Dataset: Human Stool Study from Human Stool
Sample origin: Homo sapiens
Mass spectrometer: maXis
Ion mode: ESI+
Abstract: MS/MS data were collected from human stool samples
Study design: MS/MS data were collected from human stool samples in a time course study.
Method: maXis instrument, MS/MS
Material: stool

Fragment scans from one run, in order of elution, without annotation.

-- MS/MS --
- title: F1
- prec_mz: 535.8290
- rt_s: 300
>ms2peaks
102.069 <10>
124.084 <8>
133.089 <100>
134.093 <7>
144.080 <50>
155.102 <7>
166.093 <37>
177.116 <72>
178.119 <8>
188.107 <17>
196.089 <7>
218.104 <10>
221.142 <23>
233.075 <11>
240.117 <11>
262.128 <9>
265.171 <6>
277.102 <10>
284.142 <7>
310.700 <6>
513.286 <11>
513.791 <7>

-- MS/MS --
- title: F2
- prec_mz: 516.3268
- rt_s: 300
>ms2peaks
102.070 <41>
111.075 <5>
113.063 <2>
117.093 <2>
124.083 <23>
131.073 <4>
133.089 <100>
134.091 <5>
146.096 <10>
155.102 <14>
168.108 <2>
175.101 <4>
177.115 <33>
178.119 <3>
180.106 <2>
199.129 <2>
221.143 <5>
513.283 <2>

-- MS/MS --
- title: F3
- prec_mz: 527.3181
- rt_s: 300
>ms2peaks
102.069 <11>
122.065 <4>
124.084 <11>
131.073 <7>
133.089 <100>
134.091 <7>
144.080 <38>
146.097 <7>
155.103 <7>
166.093 <22>
175.099 <6>
177.116 <84>
178.119 <6>
188.106 <6>
199.098 <6>
221.143 <18>
265.170 <4>
331.181 <5>
375.207 <5>
435.230 <5>
523.280 <4>
525.299 <5>

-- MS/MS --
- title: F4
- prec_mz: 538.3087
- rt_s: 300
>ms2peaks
133.088 <5>
144.079 <3>
146.097 <1>
166.093 <1>
177.116 <4>
178.119 <1>
188.107 <1>
221.143 <1>
233.075 <1>
255.166 <1>
277.102 <1>
310.699 <1>
323.708 <1>
363.245 <1>
364.235 <1>
401.259 <1>
535.299 <4>
535.801 <5>
536.302 <2>
536.804 <1>
538.310 <100>

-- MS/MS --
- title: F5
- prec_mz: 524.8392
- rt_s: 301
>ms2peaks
102.070 <16>
117.092 <5>
124.083 <10>
131.073 <7>
133.089 <100>
134.091 <5>
144.080 <31>
146.096 <7>
155.103 <12>
166.092 <16>
175.100 <5>
177.116 <61>
178.118 <6>
188.105 <6>
199.098 <4>
199.132 <4>
221.143 <21>
265.171 <6>
287.152 <4>
375.207 <4>
479.254 <4>
523.285 <7>

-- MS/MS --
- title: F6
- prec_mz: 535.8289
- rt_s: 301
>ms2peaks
102.069 <11>
124.083 <11>
131.074 <8>
133.089 <100>
134.092 <7>
144.080 <64>
155.102 <9>
166.093 <44>
177.116 <79>
178.119 <7>
188.107 <18>
196.090 <8>
210.118 <8>
218.102 <8>
221.143 <28>
233.074 <9>
240.115 <8>
262.131 <7>
277.104 <12>
323.711 <7>
401.260 <8>
513.286 <10>

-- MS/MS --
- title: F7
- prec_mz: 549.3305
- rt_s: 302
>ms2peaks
102.070 <16>
124.084 <16>
131.074 <8>
133.088 <100>
134.092 <7>
144.080 <62>
146.097 <8>
155.101 <14>
166.093 <21>
175.101 <9>
177.116 <75>
178.120 <10>
180.106 <8>
188.105 <13>
199.097 <6>
210.124 <6>
221.143 <31>
283.179 <7>
287.152 <7>
331.179 <6>
525.302 <7>
546.790 <7>

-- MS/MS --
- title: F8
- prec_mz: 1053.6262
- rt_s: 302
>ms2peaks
133.088 <4>
133.115 <1>
134.093 <1>
159.102 <1>
168.107 <1>
177.115 <2>
178.124 <1>
267.180 <1>
291.172 <1>
535.298 <1>
1033.657 <1>
1049.667 <1>
1050.665 <1>
1051.673 <1>
1053.627 <100>

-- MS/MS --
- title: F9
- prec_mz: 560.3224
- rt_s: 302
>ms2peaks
133.089 <6>
144.080 <3>
166.093 <2>
177.115 <4>
188.107 <2>
210.121 <1>
221.143 <1>
557.313 <3>
557.815 <5>
558.315 <2>
558.814 <1>
560.323 <100>

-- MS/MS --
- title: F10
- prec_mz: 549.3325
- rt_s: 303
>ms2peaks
102.070 <15>
124.083 <8>
131.073 <5>
133.089 <100>
134.093 <7>
144.080 <55>
146.097 <6>
155.103 <8>
166.093 <19>
175.100 <5>
177.116 <70>
178.119 <6>
188.108 <10>
199.098 <4>
221.143 <23>
265.171 <4>
331.180 <5>
349.191 <4>
419.234 <5>
435.229 <5>
479.257 <5>
523.284 <4>

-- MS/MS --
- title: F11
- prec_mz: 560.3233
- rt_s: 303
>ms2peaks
102.069 <1>
133.089 <4>
144.080 <3>
166.094 <2>
177.116 <3>
188.107 <1>
221.142 <1>
233.076 <1>
277.102 <1>
535.805 <1>
557.313 <4>
557.815 <6>
558.316 <2>
558.820 <1>
560.325 <100>

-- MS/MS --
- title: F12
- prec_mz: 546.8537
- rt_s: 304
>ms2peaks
102.070 <13>
124.084 <10>
131.073 <5>
133.089 <100>
134.092 <7>
144.080 <36>
146.096 <8>
155.102 <11>
166.094 <20>
175.100 <5>
177.116 <76>
178.120 <6>
188.107 <9>
199.097 <3>
199.130 <4>
221.143 <21>
265.170 <7>
331.181 <4>
391.200 <3>
419.235 <3>
479.255 <4>
523.282 <3>

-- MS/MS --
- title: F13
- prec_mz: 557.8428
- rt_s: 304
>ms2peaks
102.069 <8>
124.084 <10>
133.089 <100>
134.093 <7>
144.080 <60>
146.097 <8>
166.093 <42>
177.116 <80>
178.118 <8>
188.106 <25>
210.121 <9>
218.103 <12>
221.143 <25>
233.075 <9>
240.117 <12>
262.130 <9>
265.171 <7>
277.102 <12>
321.128 <8>
375.208 <11>
535.298 <9>
535.801 <8>

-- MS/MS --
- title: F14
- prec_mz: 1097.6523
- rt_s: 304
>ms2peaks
133.089 <3>
134.091 <1>
175.101 <1>
177.116 <3>
178.119 <1>
221.142 <1>
1093.700 <2>
1094.701 <1>
1095.715 <1>
1097.655 <100>

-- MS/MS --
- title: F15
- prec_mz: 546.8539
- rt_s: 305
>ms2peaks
102.070 <14>
124.083 <9>
131.073 <5>
133.089 <100>
134.092 <5>
144.080 <42>
146.097 <7>
155.103 <11>
166.093 <18>
175.100 <6>
177.116 <79>
178.120 <6>
188.106 <7>
199.098 <4>
221.143 <21>
243.125 <4>
265.169 <6>
331.179 <4>
375.205 <5>
435.231 <4>
463.262 <4>
479.256 <5>

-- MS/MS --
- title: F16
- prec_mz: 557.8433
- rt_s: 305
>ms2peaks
102.069 <20>
124.084 <10>
131.073 <5>
133.089 <100>
134.092 <7>
144.080 <58>
146.097 <9>
155.102 <10>
166.093 <33>
177.116 <72>
178.119 <9>
188.107 <15>
210.122 <6>
218.105 <8>
221.144 <20>
233.074 <6>
240.116 <8>
262.130 <5>
265.170 <5>
277.101 <9>
419.234 <5>
535.301 <7>

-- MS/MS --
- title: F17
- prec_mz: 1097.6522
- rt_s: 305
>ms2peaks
133.089 <7>
134.092 <1>
135.092 <1>
177.116 <2>
178.119 <1>
219.132 <1>
221.143 <1>
265.171 <1>
485.291 <1>
1076.678 <1>
1093.698 <2>
1094.704 <1>
1097.653 <100>

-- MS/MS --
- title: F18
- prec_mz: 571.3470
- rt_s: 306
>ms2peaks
102.070 <11>
124.083 <7>
131.073 <6>
133.089 <100>
134.093 <7>
144.080 <45>
155.103 <7>
166.094 <22>
175.100 <5>
177.116 <66>
178.118 <4>
188.108 <10>
199.099 <4>
210.119 <4>
221.143 <18>
265.171 <4>
331.181 <4>
375.205 <5>
435.232 <4>
479.258 <4>
525.301 <3>
569.328 <4>

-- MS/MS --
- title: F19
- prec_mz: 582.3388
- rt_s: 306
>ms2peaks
133.089 <5>
134.092 <1>
144.080 <2>
166.093 <2>
177.117 <4>
188.107 <1>
221.143 <1>
579.329 <5>
579.831 <6>
580.331 <3>
580.832 <1>
582.339 <100>

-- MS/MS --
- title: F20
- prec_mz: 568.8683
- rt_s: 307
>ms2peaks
102.070 <14>
124.084 <9>
131.073 <6>
133.090 <100>
134.092 <8>
144.080 <45>
146.098 <6>
155.103 <10>
166.094 <21>
175.100 <7>
177.117 <76>
178.120 <7>
188.109 <10>
221.143 <22>
243.126 <4>
265.172 <6>
331.182 <4>
375.209 <4>
393.218 <4>
479.256 <3>
525.303 <4>
567.313 <4>

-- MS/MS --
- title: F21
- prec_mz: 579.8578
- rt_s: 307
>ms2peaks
102.070 <9>
124.084 <6>
133.089 <100>
144.080 <58>
146.098 <6>
155.103 <9>
166.094 <31>
175.100 <7>
177.117 <75>
178.120 <8>
188.108 <20>
210.121 <9>
218.103 <8>
221.144 <23>
233.075 <10>
240.118 <10>
262.131 <8>
265.172 <6>
277.102 <10>
284.144 <7>
309.199 <8>
557.315 <10>

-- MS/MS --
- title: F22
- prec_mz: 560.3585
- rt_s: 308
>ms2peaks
102.070 <43>
111.076 <5>
113.061 <2>
115.078 <2>
117.094 <4>
124.084 <25>
131.073 <5>
133.090 <100>
134.092 <6>
146.097 <13>
155.103 <15>
168.110 <3>
175.101 <4>
177.117 <36>
178.120 <3>
199.132 <2>
221.144 <4>

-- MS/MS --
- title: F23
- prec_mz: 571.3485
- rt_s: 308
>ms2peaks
102.070 <11>
124.083 <9>
131.074 <5>
133.090 <100>
134.093 <7>
144.081 <51>
146.096 <5>
155.103 <8>
166.094 <27>
175.100 <5>
177.117 <81>
178.120 <5>
188.107 <9>
199.129 <4>
221.144 <21>
265.171 <4>
287.154 <4>
331.181 <4>
375.209 <4>
523.285 <4>
525.302 <4>
567.313 <5>

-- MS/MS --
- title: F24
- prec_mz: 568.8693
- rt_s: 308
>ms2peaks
102.070 <11>
117.093 <4>
124.083 <9>
131.074 <3>
133.090 <100>
134.092 <6>
144.080 <34>
146.098 <5>
155.103 <10>
166.094 <23>
168.111 <3>
175.100 <6>
177.117 <74>
178.119 <5>
188.107 <8>
210.122 <3>
221.144 <19>
243.127 <4>
265.171 <4>
331.182 <3>
523.282 <4>
567.313 <4>

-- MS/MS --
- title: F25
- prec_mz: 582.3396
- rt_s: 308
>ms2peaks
102.070 <1>
124.083 <1>
133.089 <7>
134.092 <1>
144.080 <3>
146.097 <1>
155.102 <1>
166.094 <2>
175.100 <1>
177.116 <5>
188.108 <1>
210.121 <1>
221.144 <1>
277.101 <1>
579.329 <4>
579.831 <6>
580.331 <2>
580.835 <1>
582.339 <100>

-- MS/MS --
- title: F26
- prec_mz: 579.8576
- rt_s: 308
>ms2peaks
102.070 <14>
124.084 <11>
131.074 <5>
133.089 <100>
134.092 <7>
144.080 <38>
146.097 <8>
155.102 <9>
166.094 <27>
175.101 <5>
177.117 <72>
188.107 <12>
210.120 <5>
218.103 <8>
221.143 <21>
233.076 <5>
240.116 <6>
262.132 <6>
265.171 <7>
277.104 <8>
557.318 <7>
557.815 <4>

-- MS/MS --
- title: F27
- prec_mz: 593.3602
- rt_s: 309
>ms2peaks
102.070 <10>
124.085 <8>
131.073 <6>
133.089 <100>
134.093 <10>
144.081 <58>
146.098 <5>
155.102 <12>
166.094 <26>
175.100 <5>
177.117 <75>
178.119 <6>
188.108 <13>
199.098 <4>
221.144 <25>
265.172 <7>
331.179 <4>
391.203 <4>
419.235 <4>
437.241 <4>
479.260 <4>
523.284 <4>

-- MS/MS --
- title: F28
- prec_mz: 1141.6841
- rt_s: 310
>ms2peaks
131.074 <2>
133.089 <5>
134.092 <1>
155.075 <1>
159.101 <1>
175.101 <2>
177.116 <4>
178.118 <1>
209.135 <1>
221.143 <1>
265.172 <1>
353.226 <1>
398.256 <1>
579.316 <1>
607.336 <1>
1120.731 <1>
1121.698 <1>
1133.435 <1>
1136.727 <1>
1137.728 <3>
1138.741 <1>
1141.684 <100>

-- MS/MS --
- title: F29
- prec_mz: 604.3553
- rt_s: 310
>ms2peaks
102.071 <1>
133.089 <6>
134.093 <1>
144.080 <3>
155.102 <1>
166.094 <2>
177.117 <4>
178.120 <1>
188.108 <1>
210.122 <1>
221.144 <2>
277.105 <1>
601.343 <7>
601.845 <7>
602.347 <4>
602.845 <1>
604.353 <100>

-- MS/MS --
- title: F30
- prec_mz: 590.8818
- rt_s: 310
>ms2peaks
102.070 <13>
124.084 <10>
131.073 <6>
133.090 <100>
134.092 <6>
144.081 <42>
146.097 <8>
155.103 <12>
166.094 <25>
175.101 <5>
177.117 <73>
178.120 <6>
188.107 <10>
199.130 <4>
210.121 <5>
221.144 <21>
265.171 <6>
287.153 <4>
375.208 <3>
479.257 <3>
567.315 <3>
569.329 <3>

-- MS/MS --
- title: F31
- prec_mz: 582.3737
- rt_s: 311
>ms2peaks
102.071 <41>
111.076 <4>
113.063 <2>
117.094 <3>
124.084 <25>
131.074 <4>
133.090 <100>
134.093 <5>
146.098 <14>
155.103 <17>
168.111 <2>
175.101 <3>
177.117 <35>
178.120 <3>
199.130 <3>
221.144 <4>
579.829 <3>

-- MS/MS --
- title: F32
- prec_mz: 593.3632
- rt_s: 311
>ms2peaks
102.070 <8>
117.094 <4>
122.067 <4>
124.084 <7>
131.073 <5>
133.090 <100>
134.093 <8>
144.081 <47>
146.097 <4>
155.103 <10>
166.094 <26>
175.101 <5>
177.117 <69>
178.120 <7>
188.108 <12>
221.144 <20>
265.171 <5>
287.153 <4>
331.182 <4>
419.236 <4>
435.231 <4>
567.315 <4>

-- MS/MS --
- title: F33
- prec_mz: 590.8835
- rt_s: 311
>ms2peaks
102.070 <10>
124.084 <10>
131.074 <6>
133.090 <100>
134.093 <6>
144.081 <40>
146.097 <6>
155.103 <10>
166.094 <23>
175.102 <5>
177.117 <73>
178.120 <5>
188.108 <7>
199.100 <3>
199.131 <4>
210.121 <5>
221.144 <19>
265.172 <5>
287.154 <3>
309.197 <3>
463.266 <3>
479.259 <3>

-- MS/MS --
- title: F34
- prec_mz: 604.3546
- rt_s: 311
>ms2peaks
102.069 <1>
124.083 <1>
133.089 <7>
144.080 <4>
146.099 <1>
155.103 <1>
166.094 <2>
175.101 <1>
177.117 <5>
188.108 <1>
221.144 <1>
233.075 <1>
265.172 <1>
579.832 <1>
601.344 <7>
601.846 <8>
602.346 <4>
602.846 <1>
604.354 <100>

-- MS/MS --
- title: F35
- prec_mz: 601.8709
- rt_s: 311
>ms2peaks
102.071 <17>
124.083 <14>
131.074 <8>
133.090 <100>
134.093 <11>
144.081 <42>
146.097 <6>
155.103 <11>
166.094 <29>
175.100 <8>
177.116 <69>
178.119 <6>
188.107 <19>
210.120 <8>
218.104 <7>
221.144 <20>
232.136 <7>
233.077 <6>
240.119 <8>
262.132 <6>
277.102 <7>
579.329 <7>

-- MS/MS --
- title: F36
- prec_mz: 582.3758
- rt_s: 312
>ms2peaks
102.071 <41>
111.076 <4>
113.064 <2>
115.079 <2>
117.095 <3>
124.085 <29>
131.074 <5>
133.090 <100>
134.093 <6>
146.099 <13>
155.104 <16>
159.106 <2>
168.112 <3>
175.102 <4>
177.118 <40>
178.121 <3>
199.132 <3>
221.144 <6>

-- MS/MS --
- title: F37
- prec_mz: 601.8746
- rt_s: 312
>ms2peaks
102.071 <21>
124.084 <17>
131.075 <6>
133.090 <100>
134.094 <6>
144.081 <34>
146.099 <10>
155.103 <18>
166.095 <21>
175.102 <6>
177.118 <65>
178.121 <6>
188.110 <16>
199.130 <4>
210.122 <5>
218.106 <5>
221.146 <15>
240.120 <6>
262.134 <5>
265.171 <5>
277.105 <5>
579.331 <4>

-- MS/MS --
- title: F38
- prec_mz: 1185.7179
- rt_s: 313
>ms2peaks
131.076 <1>
133.091 <6>
134.095 <1>
155.078 <1>
175.101 <1>
176.103 <1>
177.117 <4>
178.121 <2>
221.146 <1>
265.175 <1>
309.197 <1>
353.227 <1>
601.351 <1>
601.855 <1>
623.843 <1>
1164.738 <1>
1165.749 <1>
1180.764 <1>
1181.765 <2>
1182.769 <2>
1183.764 <1>
1185.719 <100>

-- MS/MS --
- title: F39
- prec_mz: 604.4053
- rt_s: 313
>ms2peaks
89.064 <2>
102.074 <37>
111.079 <4>
113.066 <3>
117.098 <4>
124.088 <28>
131.078 <4>
133.094 <100>
134.097 <6>
146.102 <15>
155.108 <17>
168.116 <4>
175.106 <4>
177.123 <48>
178.125 <3>
199.137 <4>
221.151 <5>
601.362 <2>
601.862 <3>

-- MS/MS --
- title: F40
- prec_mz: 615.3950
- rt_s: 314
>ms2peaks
102.073 <9>
117.098 <4>
124.088 <8>
131.078 <5>
133.094 <100>
134.097 <8>
144.085 <48>
146.102 <5>
155.108 <8>
166.100 <29>
175.106 <4>
177.122 <71>
178.125 <6>
188.114 <13>
199.105 <3>
210.128 <4>
221.151 <22>
265.180 <7>
287.163 <4>
309.207 <4>
523.300 <4>
613.375 <4>

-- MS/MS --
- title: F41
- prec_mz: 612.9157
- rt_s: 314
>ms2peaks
102.073 <11>
124.088 <11>
131.078 <4>
133.094 <100>
134.097 <7>
144.085 <41>
146.102 <6>
155.108 <11>
166.100 <23>
175.106 <5>
177.122 <65>
178.125 <4>
188.114 <12>
199.137 <4>
210.128 <3>
221.151 <20>
243.134 <3>
265.180 <6>
309.208 <4>
375.219 <4>
567.332 <4>
611.360 <3>

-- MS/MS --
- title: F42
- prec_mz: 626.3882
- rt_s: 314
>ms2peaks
102.073 <2>
124.087 <2>
131.076 <1>
133.094 <9>
134.097 <1>
144.085 <4>
146.102 <1>
155.108 <1>
166.099 <2>
175.106 <1>
177.122 <7>
178.125 <1>
188.113 <2>
210.128 <1>
221.151 <1>
233.083 <1>
601.863 <1>
623.377 <11>
623.879 <11>
624.380 <6>
624.878 <2>
626.386 <100>

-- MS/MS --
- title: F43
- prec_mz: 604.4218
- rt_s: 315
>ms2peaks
102.076 <39>
111.082 <4>
117.101 <3>
124.091 <26>
131.081 <5>
133.097 <100>
134.100 <6>
146.106 <15>
155.112 <15>
168.121 <3>
175.111 <3>
177.127 <37>
178.130 <3>
199.142 <2>
221.156 <5>

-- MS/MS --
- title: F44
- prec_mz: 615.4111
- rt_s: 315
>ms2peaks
102.076 <8>
117.101 <4>
122.074 <3>
124.091 <8>
131.081 <6>
133.097 <100>
134.100 <7>
144.089 <52>
146.106 <4>
155.111 <7>
166.104 <26>
175.111 <5>
177.127 <66>
178.129 <6>
188.118 <14>
210.133 <3>
221.157 <17>
265.187 <5>
287.170 <3>
331.200 <4>
437.271 <4>
613.391 <4>

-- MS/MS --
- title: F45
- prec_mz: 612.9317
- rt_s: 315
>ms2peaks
102.076 <11>
124.090 <10>
131.081 <5>
133.097 <100>
134.100 <5>
144.089 <38>
146.106 <6>
155.112 <9>
166.103 <22>
175.111 <5>
177.127 <69>
178.131 <5>
188.119 <9>
199.141 <5>
210.135 <3>
221.157 <17>
265.186 <4>
309.217 <3>
331.200 <3>
375.230 <3>
479.283 <3>
611.374 <4>

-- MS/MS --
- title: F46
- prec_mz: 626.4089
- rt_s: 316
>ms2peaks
102.076 <13>
117.100 <2>
124.091 <10>
131.081 <2>
133.097 <46>
134.100 <2>
144.088 <5>
146.106 <6>
155.112 <9>
166.103 <3>
168.120 <2>
175.111 <3>
177.127 <25>
178.130 <2>
188.119 <2>
199.142 <2>
221.156 <4>
623.392 <9>
623.895 <11>
624.396 <5>
624.897 <2>
626.402 <100>

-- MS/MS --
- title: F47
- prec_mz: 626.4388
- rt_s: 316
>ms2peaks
102.077 <34>
111.083 <3>
113.070 <3>
115.086 <3>
117.102 <3>
124.092 <27>
131.082 <5>
133.099 <100>
134.101 <6>
146.107 <14>
155.113 <20>
159.116 <2>
168.122 <4>
175.112 <6>
177.129 <47>
178.131 <4>
199.143 <4>
221.158 <7>
265.190 <2>
623.398 <5>
623.899 <5>
624.402 <3>

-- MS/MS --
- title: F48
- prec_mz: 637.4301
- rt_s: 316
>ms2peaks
102.077 <9>
124.091 <6>
131.082 <5>
133.098 <100>
134.102 <8>
144.090 <60>
146.107 <5>
155.112 <9>
166.105 <34>
175.113 <6>
177.129 <74>
178.132 <8>
188.120 <15>
199.142 <4>
210.134 <7>
221.159 <22>
265.188 <8>
287.172 <4>
331.202 <4>
419.263 <3>
479.291 <4>
611.382 <4>

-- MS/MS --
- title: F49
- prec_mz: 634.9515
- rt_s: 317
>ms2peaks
102.077 <10>
117.101 <3>
124.092 <9>
131.082 <6>
133.098 <100>
134.102 <6>
144.090 <44>
146.107 <6>
155.113 <11>
166.105 <26>
175.112 <6>
177.128 <76>
178.132 <5>
188.120 <14>
199.143 <4>
210.135 <3>
221.159 <25>
265.189 <5>
287.172 <4>
331.202 <4>
375.233 <4>
435.260 <4>

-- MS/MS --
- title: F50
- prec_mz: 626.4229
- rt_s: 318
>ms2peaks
102.074 <44>
111.080 <4>
113.066 <2>
115.083 <2>
117.098 <4>
124.088 <30>
131.078 <5>
133.095 <100>
134.097 <6>
146.102 <16>
155.108 <18>
159.111 <2>
168.116 <2>
175.107 <4>
177.123 <38>
178.126 <3>
199.137 <2>
221.152 <6>

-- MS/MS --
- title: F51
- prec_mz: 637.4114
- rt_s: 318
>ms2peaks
102.073 <10>
124.087 <6>
131.078 <4>
133.094 <100>
134.097 <8>
144.085 <47>
146.102 <4>
155.108 <7>
166.100 <34>
175.107 <5>
177.123 <74>
178.125 <6>
188.115 <16>
210.129 <5>
221.151 <21>
243.133 <3>
265.180 <6>
287.164 <3>
331.191 <3>
375.220 <4>
510.254 <4>
523.305 <3>

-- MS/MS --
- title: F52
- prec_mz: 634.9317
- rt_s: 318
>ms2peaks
102.073 <11>
117.098 <3>
124.088 <11>
131.078 <6>
133.094 <100>
134.097 <5>
144.086 <48>
146.103 <5>
155.108 <11>
166.100 <26>
175.107 <6>
177.123 <68>
178.126 <5>
188.114 <14>
199.138 <5>
210.128 <5>
221.151 <23>
265.181 <5>
287.164 <3>
309.209 <3>
510.254 <5>
613.376 <3>

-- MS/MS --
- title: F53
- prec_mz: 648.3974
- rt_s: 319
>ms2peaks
89.061 <2>
102.068 <32>
111.073 <4>
113.061 <3>
117.092 <4>
124.082 <27>
131.071 <5>
133.087 <100>
134.090 <5>
144.079 <3>
146.095 <16>
155.100 <20>
168.108 <4>
175.098 <5>
177.114 <45>
178.117 <4>
199.127 <4>
221.140 <7>
645.359 <8>
645.860 <7>
646.361 <4>

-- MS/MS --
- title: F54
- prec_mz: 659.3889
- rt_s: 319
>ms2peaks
102.069 <8>
117.091 <4>
122.064 <4>
124.081 <8>
131.071 <6>
133.087 <100>
134.090 <7>
144.078 <66>
146.095 <5>
155.100 <11>
166.091 <39>
175.097 <7>
177.113 <82>
178.117 <7>
188.104 <20>
199.126 <4>
210.118 <8>
221.140 <22>
265.167 <8>
331.174 <6>
569.320 <4>
657.371 <5>

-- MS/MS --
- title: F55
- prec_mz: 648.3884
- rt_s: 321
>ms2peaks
102.066 <33>
111.071 <5>
113.057 <2>
115.074 <2>
117.090 <4>
124.079 <29>
131.068 <5>
133.085 <100>
134.087 <6>
146.092 <15>
155.097 <21>
159.099 <2>
168.104 <4>
175.093 <6>
177.110 <52>
178.112 <4>
199.122 <5>
221.135 <7>
645.344 <2>
645.847 <2>

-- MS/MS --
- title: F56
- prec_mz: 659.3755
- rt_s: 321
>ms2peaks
102.066 <8>
124.079 <5>
131.068 <6>
133.084 <100>
134.087 <7>
144.075 <52>
146.092 <5>
155.096 <9>
166.088 <30>
175.093 <4>
177.110 <73>
178.113 <7>
188.100 <15>
210.113 <6>
221.135 <20>
222.138 <3>
265.160 <6>
287.142 <4>
331.169 <3>
567.292 <3>
569.302 <3>
657.357 <4>

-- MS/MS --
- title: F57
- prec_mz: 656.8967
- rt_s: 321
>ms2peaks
102.066 <10>
124.079 <9>
131.068 <6>
133.084 <100>
134.087 <6>
144.075 <40>
146.091 <5>
155.097 <11>
166.088 <28>
175.094 <5>
177.110 <74>
178.112 <4>
188.100 <16>
199.122 <5>
210.112 <6>
221.135 <21>
232.125 <3>
243.115 <3>
265.161 <6>
287.141 <3>
309.186 <3>
331.167 <3>

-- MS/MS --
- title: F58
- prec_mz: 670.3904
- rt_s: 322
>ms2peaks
102.065 <34>
111.071 <3>
113.058 <3>
117.088 <4>
124.078 <27>
131.067 <5>
133.083 <100>
134.086 <6>
144.074 <2>
146.090 <17>
155.095 <22>
159.098 <2>
168.102 <4>
175.093 <5>
177.108 <55>
178.111 <4>
199.120 <5>
221.134 <9>
265.158 <2>
667.353 <9>
667.853 <7>
668.354 <4>

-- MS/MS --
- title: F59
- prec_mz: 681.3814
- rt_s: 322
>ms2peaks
102.065 <8>
124.078 <8>
131.067 <6>
133.083 <100>
134.086 <7>
144.074 <65>
146.090 <5>
155.095 <10>
166.086 <42>
175.092 <7>
177.108 <88>
178.110 <8>
188.098 <21>
210.111 <9>
221.133 <24>
232.124 <5>
265.158 <8>
287.140 <4>
331.164 <5>
375.190 <4>
479.234 <4>
657.352 <4>

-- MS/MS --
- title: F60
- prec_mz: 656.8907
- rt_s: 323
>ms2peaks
102.065 <10>
122.061 <4>
124.077 <9>
131.066 <7>
133.083 <100>
134.086 <8>
144.073 <39>
146.090 <7>
155.095 <10>
166.085 <25>
175.093 <5>
177.108 <71>
178.110 <7>
188.098 <14>
199.119 <6>
210.109 <5>
221.132 <24>
265.158 <7>
287.139 <3>
309.182 <4>
331.167 <4>
613.328 <3>

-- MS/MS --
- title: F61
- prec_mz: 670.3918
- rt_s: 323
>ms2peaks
102.065 <34>
111.070 <3>
113.056 <2>
115.072 <2>
117.088 <4>
124.077 <26>
131.066 <5>
133.083 <100>
134.085 <7>
146.090 <16>
155.095 <20>
159.097 <2>
168.102 <4>
175.092 <6>
177.108 <47>
178.110 <4>
199.119 <6>
221.132 <8>
667.348 <2>

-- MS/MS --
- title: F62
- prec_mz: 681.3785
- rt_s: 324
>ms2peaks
102.065 <9>
124.077 <9>
131.066 <6>
133.082 <100>
134.086 <8>
144.073 <58>
146.090 <4>
155.094 <8>
166.085 <42>
175.091 <6>
177.107 <83>
178.110 <7>
188.097 <21>
199.118 <4>
210.110 <9>
221.132 <19>
243.113 <4>
265.157 <6>
287.138 <5>
331.163 <4>
375.188 <4>
657.346 <4>

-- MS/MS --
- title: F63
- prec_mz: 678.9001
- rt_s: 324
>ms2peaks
102.064 <10>
117.087 <3>
124.077 <9>
131.067 <6>
133.082 <100>
134.086 <5>
144.073 <42>
146.089 <7>
155.094 <12>
166.085 <28>
175.091 <6>
177.107 <72>
178.111 <5>
188.097 <14>
199.118 <5>
210.109 <6>
221.132 <23>
265.155 <5>
287.138 <4>
309.181 <4>
419.214 <3>
657.348 <3>
